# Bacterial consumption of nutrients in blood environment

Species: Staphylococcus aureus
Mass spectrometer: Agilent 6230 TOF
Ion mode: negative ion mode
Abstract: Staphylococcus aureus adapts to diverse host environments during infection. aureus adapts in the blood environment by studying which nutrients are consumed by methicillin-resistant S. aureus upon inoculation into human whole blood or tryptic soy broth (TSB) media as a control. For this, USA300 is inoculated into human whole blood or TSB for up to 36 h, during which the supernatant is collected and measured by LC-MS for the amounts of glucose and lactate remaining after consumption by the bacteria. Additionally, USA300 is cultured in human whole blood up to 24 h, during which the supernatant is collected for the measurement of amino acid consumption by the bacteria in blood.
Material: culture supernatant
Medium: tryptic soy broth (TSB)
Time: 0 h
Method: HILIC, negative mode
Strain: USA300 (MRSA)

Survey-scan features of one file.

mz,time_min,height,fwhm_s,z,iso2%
721.387,12.10,7.1e3,19,1,-
236.968,12.10,6.5e3,46,-,-
384.224,12.12,5.0e4,10,1,-
800.430,12.12,2.2e4,12,1,18
498.215,12.12,1.3e4,13,-,-
858.388,12.12,1.3e4,12,1,52
836.413,12.12,1.1e4,14,1,53
442.183,12.12,1.1e4,16,1,-
452.212,12.12,7.5e3,15,-,-
420.200,12.14,2.9e4,16,1,42
761.407,12.14,1.2e4,16,1,-
748.313,12.14,1.0e4,8,-,-
523.323,12.15,4.8e4,13,1,-
995.494,12.15,2.0e4,11,1,20
637.316,12.15,8.4e3,10,1,-
591.308,12.15,8.2e3,18,-,-
325.126,12.15,6.4e3,19,-,-
237.983,12.17,5.4e4,42,-,-
559.300,12.17,2.2e4,12,1,36
581.277,12.17,1.2e4,15,-,-
583.273,12.17,9.6e3,14,-,-
849.356,12.17,7.5e3,7,1,-
302.132,12.17,7.0e3,6,-,-
295.111,12.19,1.7e4,12,-,-
502.225,12.19,8.9e3,10,-,-
297.110,12.19,7.0e3,9,-,-
145.923,12.19,6.4e3,53,-,-
112.937,12.20,1.7e4,35,-,-
259.139,12.20,1.5e4,10,-,-
163.895,12.20,1.4e4,39,-,-
349.162,12.22,9.0e3,15,-,-
707.373,12.22,7.7e3,15,1,-
521.263,12.22,6.4e3,8,-,-
360.187,12.24,3.4e4,8,1,-
396.164,12.24,2.6e4,11,1,39
740.332,12.24,2.6e4,10,1,-
527.236,12.24,1.9e4,13,1,33
537.263,12.24,1.0e4,15,-,-
287.091,12.24,7.7e3,17,-,-
598.285,12.24,7.5e3,10,-,-
491.239,12.24,7.2e3,12,-,-
505.251,12.24,6.4e3,14,-,-
309.132,12.25,2.9e4,8,1,33
273.155,12.25,2.3e4,8,-,-
251.113,12.25,2.1e4,14,-,-
410.180,12.27,9.1e3,13,-,-
798.292,12.27,9.1e3,11,1,54
511.254,12.27,7.3e3,7,-,-
624.368,12.27,6.5e3,14,-,-
546.278,12.29,1.4e4,13,1,-
693.332,12.29,1.4e4,8,1,-
829.385,12.29,9.1e3,8,1,-
645.338,12.29,6.4e3,14,-,-
631.328,12.30,8.3e3,13,1,-
1021.638,12.30,7.7e3,8,-,-
111.868,12.30,7.3e3,9,-,-
81.978,12.32,2.5e4,40,-,-
267.121,12.32,8.3e3,13,-,-
155.865,12.34,6.9e3,34,-,-
447.218,12.34,6.5e3,11,-,-
134.889,12.35,3.6e4,25,1,38
745.324,12.35,1.2e4,7,1,-
915.434,12.35,1.0e4,7,1,23
483.199,12.35,9.4e3,9,1,35
195.810,12.35,9.0e3,18,-,-
735.295,12.37,3.1e4,8,1,43
793.254,12.37,9.3e3,8,1,62
775.302,12.37,8.0e3,7,-,-
937.417,12.37,7.8e3,7,1,-
524.222,12.37,7.6e3,9,-,-
762.345,12.37,6.7e3,10,1,-
255.821,12.39,2.6e4,18,-,-
83.975,12.39,9.4e3,30,-,-
182.030,12.39,7.6e3,47,-,-
197.807,12.40,1.2e4,17,-,-
309.086,12.42,2.6e4,11,1,32
257.818,12.42,2.4e4,18,1,44
387.103,12.42,2.0e4,13,-,-
136.862,12.42,1.8e4,18,-,-
153.867,12.42,1.0e4,22,-,-
134.865,12.44,4.8e4,34,-,-
132.866,12.44,4.6e4,52,-,-
158.845,12.44,4.4e4,32,-,-
166.832,12.44,2.3e4,32,1,-
1080.604,12.44,1.9e4,6,1,21
205.839,12.45,9.5e3,29,-,-
207.835,12.45,8.5e3,30,-,-
155.011,12.49,2.7e4,37,-,-
310.150,12.50,1.8e4,9,1,-
98.957,12.50,1.3e4,27,-,-
217.030,12.50,9.6e3,47,-,-
264.144,12.50,8.8e3,6,-,-
1021.648,12.50,8.0e3,9,-,-
327.141,12.52,5.7e4,8,1,-
502.244,12.52,3.9e4,9,1,13
826.404,12.52,9.6e3,7,1,-
521.248,12.52,6.9e3,5,-,-
353.007,12.54,1.1e4,25,-,-
157.009,12.54,1.1e4,31,-,-
1037.994,12.54,7.7e3,44,-,-
630.345,12.55,3.3e4,5,1,-
652.327,12.55,1.7e4,5,-,-
210.964,12.55,1.7e4,16,-,-
462.179,12.55,8.7e3,4,-,-
357.039,12.57,1.5e4,18,-,-
357.133,12.57,6.8e3,18,-,-
592.283,12.57,6.7e3,5,-,-
164.945,12.59,3.9e4,21,-,-
335.057,12.59,3.1e4,15,1,33
215.031,12.59,2.6e4,63,-,-
263.096,12.59,2.6e4,6,-,-
413.064,12.59,2.5e4,6,-,-
491.081,12.59,1.6e4,6,1,-
615.189,12.59,1.2e4,6,1,-
537.171,12.59,1.1e4,5,-,-
415.061,12.59,9.9e3,5,-,-
232.931,12.59,9.4e3,21,-,-
460.222,12.60,3.1e4,5,1,-
129.975,12.60,1.2e4,15,-,-
238.930,12.60,1.0e4,46,-,-
306.926,12.60,9.3e3,21,-,-
160.912,12.62,1.2e4,6,-,-
355.005,12.62,7.9e3,25,-,-
126.954,12.62,7.0e3,60,-,-
531.258,12.64,7.8e3,4,-,-
743.332,12.65,8.3e3,4,-,-
1021.636,12.65,8.1e3,6,-,-
670.357,12.67,7.2e3,6,-,-
660.807,12.69,3.8e4,5,2,-
671.797,12.69,2.5e4,5,2,-
682.789,12.69,1.7e4,5,2,-
589.278,12.69,1.4e4,7,1,-
1179.562,12.69,9.2e3,4,1,-
693.780,12.69,9.2e3,5,2,-
801.409,12.74,5.2e4,4,1,-
291.119,12.74,4.2e4,5,-,-
823.392,12.74,2.7e4,4,-,-
444.209,12.74,2.3e4,5,1,-
892.397,12.74,2.2e4,5,1,-
581.305,12.74,1.5e4,5,-,-
588.334,12.74,1.1e4,4,-,-
783.382,12.74,1.1e4,5,-,-
845.374,12.74,7.8e3,4,-,-
800.384,12.74,7.0e3,3,-,-
520.254,12.75,5.0e4,5,1,12
629.361,12.75,4.7e4,4,-,-
674.324,12.75,2.1e4,4,1,-
551.304,12.75,1.7e4,4,-,-
742.444,12.75,1.5e4,4,-,-
350.144,12.75,1.3e4,5,-,-
340.114,12.75,1.3e4,5,-,-
542.240,12.75,1.2e4,5,-,-
557.295,12.75,9.6e3,5,-,-
537.300,12.75,8.9e3,4,-,-
883.409,12.75,8.7e3,5,-,-
381.223,12.77,2.7e4,5,-,-
473.308,12.77,2.4e4,4,-,-
418.132,12.77,2.3e4,5,-,-
586.391,12.77,2.0e4,4,-,-
435.243,12.77,1.6e4,4,-,-
383.204,12.77,1.6e4,5,-,-
1158.093,12.77,1.5e4,24,-,-
525.279,12.77,1.1e4,4,-,-
884.449,12.77,8.1e3,7,-,-
639.296,12.77,7.0e3,6,-,-
431.217,12.79,5.1e4,5,1,36
530.294,12.79,3.5e4,4,-,-
309.168,12.79,2.5e4,5,-,-
273.192,12.79,2.2e4,4,-,-
154.972,12.79,2.1e4,16,-,-
475.287,12.79,2.1e4,4,-,-
204.969,12.79,1.8e4,15,-,-
422.252,12.79,1.7e4,4,-,-
511.277,12.79,1.7e4,5,-,-
579.323,12.79,1.7e4,5,1,-
419.187,12.79,1.2e4,4,-,-
531.282,12.79,1.1e4,5,-,-
408.236,12.79,9.7e3,4,-,-
387.186,12.79,9.3e3,4,-,-
1021.604,12.79,8.2e3,10,-,-
479.272,12.79,7.3e3,4,-,-
410.215,12.80,4.4e4,4,1,15
446.192,12.80,2.6e4,5,1,37
606.288,12.80,1.4e4,5,-,-
628.271,12.80,1.1e4,5,-,-
644.338,12.80,8.5e3,4,-,-
311.166,12.80,8.1e3,4,-,-
772.402,12.80,7.2e3,4,-,-
593.338,12.82,1.0e4,5,1,-
581.289,12.82,1.0e4,4,-,-
236.968,12.82,7.0e3,5,-,-
170.832,12.84,3.3e4,10,1,86
528.270,12.84,1.4e4,7,1,-
174.827,12.84,1.3e4,9,-,-
572.320,12.84,7.0e3,10,-,-
168.835,12.85,2.1e4,11,-,-
677.372,12.85,8.0e3,4,-,-
758.440,12.85,7.4e3,6,1,-
501.258,12.85,6.5e3,5,-,-
805.431,12.87,2.3e4,5,1,15
434.227,12.87,1.2e4,4,-,-
584.219,12.87,7.0e3,5,-,-
574.190,12.89,1.8e4,5,1,35
754.332,12.89,1.1e4,5,-,-
705.232,12.89,7.6e3,6,-,-
388.173,12.89,6.6e3,5,-,-
776.313,12.89,6.3e3,4,-,-
399.237,12.95,7.1e3,5,-,-
485.225,12.99,1.7e4,5,1,-
663.267,12.99,8.3e3,5,1,-
838.453,12.99,8.2e3,7,2,-
1011.508,13.00,2.3e4,5,1,24
132.948,13.00,1.8e4,8,-,-
1033.491,13.00,1.5e4,4,-,-
232.935,13.00,6.4e3,7,-,-
1091.451,13.00,6.3e3,5,1,64
111.865,13.02,7.9e3,11,-,-
154.915,13.02,6.4e3,13,-,-
218.962,13.04,8.2e3,25,-,-
781.422,13.05,1.5e4,6,1,51
197.022,13.07,7.1e3,17,-,-
757.446,13.10,3.9e4,6,1,12
214.960,13.10,1.5e4,37,-,-
232.943,13.10,6.6e3,6,-,-
168.948,13.14,1.9e4,37,-,-
196.943,13.15,2.9e4,42,-,-
324.941,13.15,2.6e4,41,1,10
622.283,13.15,9.3e3,6,1,-
298.931,13.15,7.6e3,10,-,-
274.952,13.17,1.4e4,78,-,-
152.979,13.17,8.8e3,33,-,-
212.963,13.22,1.9e4,47,-,-
307.937,13.22,1.3e4,155,-,-
198.944,13.22,1.0e4,42,-,-
222.983,13.24,7.8e3,44,-,-
359.104,13.24,7.2e3,10,-,-
308.938,13.25,1.8e4,153,1,-
292.940,13.25,7.2e3,122,-,-
232.936,13.25,6.7e3,18,-,-
414.991,13.25,6.4e3,8,-,-
290.941,13.27,4.7e4,157,-,-
134.890,13.27,3.3e4,160,-,-
210.961,13.27,1.9e4,31,-,-
90.131,13.27,1.2e4,9,-,-
222.904,13.27,7.1e3,28,-,-
280.937,13.29,1.4e4,156,-,-
265.851,13.29,1.1e4,155,-,-
197.022,13.29,9.0e3,27,-,-
144.922,13.30,3.5e4,160,1,-
246.926,13.32,2.7e4,27,-,-
246.960,13.32,2.1e4,27,-,-
136.889,13.32,1.2e4,42,-,-
291.942,13.32,7.8e3,130,-,-
272.965,13.32,7.2e3,109,-,-
238.929,13.34,1.0e4,7,-,-
252.989,13.34,7.1e3,31,-,-
298.916,13.35,7.2e3,16,-,-
63.982,13.37,8.8e3,102,-,-
985.460,13.40,7.4e3,15,2,-
236.961,13.42,1.2e4,35,-,-
186.916,13.42,7.4e3,44,-,-
111.862,13.44,9.4e3,11,-,-
1037.996,13.49,7.7e3,61,-,-
1050.982,13.52,8.2e3,15,2,-
217.865,13.52,6.4e3,67,-,-
267.848,13.54,7.7e3,148,-,-
296.904,13.62,1.3e4,12,-,-
414.984,13.62,7.2e3,39,-,-
236.965,13.63,1.0e4,39,-,-
111.864,13.63,9.4e3,12,-,-
358.926,13.67,1.4e4,142,-,-
132.922,13.68,1.4e4,34,-,-
222.900,13.68,7.0e3,31,-,-
153.868,13.70,1.0e4,141,-,-
246.932,13.72,1.7e4,7,-,-
154.909,13.72,8.9e3,42,-,-
270.948,13.72,6.3e3,9,-,-
174.980,13.73,8.5e3,23,-,-
296.907,13.75,1.4e4,112,-,-
253.828,13.77,7.1e3,44,-,-
136.888,13.78,1.0e4,115,-,-
218.960,13.78,9.9e3,50,-,-
137.005,13.82,6.3e3,54,-,-
246.928,13.83,1.8e4,109,-,-
163.840,13.83,1.2e4,139,-,-
215.870,13.83,9.9e3,150,-,-
155.866,13.83,8.0e3,141,-,-
252.983,13.83,7.8e3,113,-,-
296.975,13.85,1.0e4,102,-,-
230.901,13.87,8.6e3,32,-,-
241.824,13.87,7.1e3,78,-,-
239.828,13.88,7.2e3,98,-,-
222.894,13.88,6.3e3,4,-,-
90.132,13.93,1.2e4,4,-,-
298.906,13.95,7.4e3,15,-,-
357.032,13.97,1.1e4,27,-,-
317.830,13.98,1.3e4,126,-,-
154.899,13.98,6.8e3,13,-,-
208.933,14.02,3.8e4,11,-,-
288.945,14.03,8.5e3,18,-,-
163.896,14.08,1.1e4,160,-,-
218.959,14.08,1.1e4,14,-,-
174.980,14.08,8.9e3,99,-,-
90.266,14.23,6.4e3,8,-,-
357.028,14.27,1.0e4,22,-,-
357.024,14.30,9.0e3,13,-,-
1021.637,14.32,8.2e3,7,-,-
173.830,14.33,6.6e3,117,-,-
90.134,14.37,1.2e4,8,-,-
116.928,14.43,1.3e4,144,-,-
298.904,14.43,7.2e3,20,-,-
208.933,14.45,4.0e4,14,-,-
230.953,14.47,1.4e4,90,-,-
90.131,14.48,1.2e4,14,-,-
1021.642,14.52,8.8e3,5,-,-
90.134,14.58,1.2e4,6,-,-
1038.002,14.58,8.1e3,20,-,-
135.970,14.60,3.6e4,148,-,-
218.961,14.60,1.2e4,59,-,-
258.818,14.60,9.4e3,126,-,-
315.832,14.62,1.6e4,137,-,-
357.022,14.73,9.5e3,35,-,-
176.826,14.75,6.9e3,116,-,-
236.965,14.77,1.1e4,93,-,-
154.896,14.77,8.2e3,24,-,-
210.961,14.80,2.8e4,83,-,-
156.014,14.85,6.8e3,205,-,-
272.966,14.90,6.4e3,8,-,-
1037.994,14.92,7.0e3,56,-,-
1021.661,14.93,8.9e3,21,-,-
167.835,14.95,1.1e4,121,-,-
208.933,14.97,4.2e4,18,-,-
197.025,15.07,8.8e3,204,-,-
212.962,15.08,6.3e3,20,-,-
1022.793,15.15,6.5e3,16,-,-
210.960,15.22,2.7e4,22,-,-
357.019,15.22,7.4e3,10,-,-
210.966,15.27,2.6e4,7,-,-
90.135,15.27,1.2e4,17,-,-
169.833,15.32,1.4e4,118,-,-
269.130,15.32,8.1e3,73,-,-
276.831,15.32,6.9e3,9,-,-
296.974,15.33,7.4e3,25,-,-
154.894,15.33,6.9e3,9,-,-
374.922,15.37,1.7e4,150,-,-
161.843,15.37,1.3e4,140,-,-
298.903,15.37,8.0e3,45,-,-
340.926,15.37,7.7e3,143,-,-
174.827,15.38,2.3e4,118,-,-
240.855,15.38,1.2e4,120,-,-
168.835,15.40,3.8e4,118,-,-
170.832,15.42,5.5e4,118,-,-
175.980,15.42,1.5e4,139,-,-
330.920,15.42,1.2e4,141,-,-
239.828,15.42,7.9e3,39,-,-
261.813,15.42,6.4e3,138,-,-
172.830,15.43,4.5e4,118,-,-
197.807,15.43,4.2e4,140,-,-
259.815,15.43,3.9e4,140,-,-
195.810,15.43,3.4e4,140,-,-
187.860,15.43,2.5e4,107,-,-
158.845,15.43,2.5e4,139,-,-
171.831,15.43,1.2e4,117,-,-
136.862,15.43,1.1e4,138,-,-
238.858,15.45,1.8e4,121,-,-
189.857,15.45,1.6e4,112,-,-
166.832,15.45,1.5e4,138,-,-
213.879,15.45,6.5e3,119,-,-
199.804,15.47,1.9e4,140,-,-
164.939,15.47,1.1e4,19,-,-
253.827,15.47,8.7e3,104,-,-
208.933,15.53,5.7e4,31,-,-
210.931,15.53,2.6e4,10,-,-
357.020,15.53,7.9e3,9,-,-
210.967,15.55,3.2e4,10,-,-
357.027,15.60,8.2e3,14,-,-
103.974,15.62,1.1e4,27,-,-
129.975,15.63,2.9e4,13,-,-
90.132,15.63,1.3e4,8,-,-
153.973,15.63,9.9e3,24,-,-
154.900,15.63,8.3e3,12,-,-
137.005,15.63,6.9e3,66,-,-
198.961,15.65,7.3e3,15,-,-
164.940,15.67,1.6e4,51,-,-
346.817,15.67,6.3e3,198,-,-
286.026,15.68,7.7e3,26,-,-
174.958,15.68,7.2e3,13,-,-
235.032,15.70,7.2e3,135,-,-
230.899,15.75,1.2e4,292,-,-
222.890,15.78,7.5e3,24,-,-
291.941,15.80,6.3e3,122,-,-
192.938,15.87,6.7e3,20,-,-
212.957,15.87,6.6e3,24,-,-
296.901,15.88,1.1e4,23,-,-
357.023,15.88,8.2e3,6,-,-
90.135,15.90,1.2e4,10,-,-
374.920,15.93,1.1e4,89,-,-
111.867,15.95,1.0e4,20,-,-
357.026,15.95,8.7e3,17,-,-
154.894,15.95,8.5e3,18,-,-
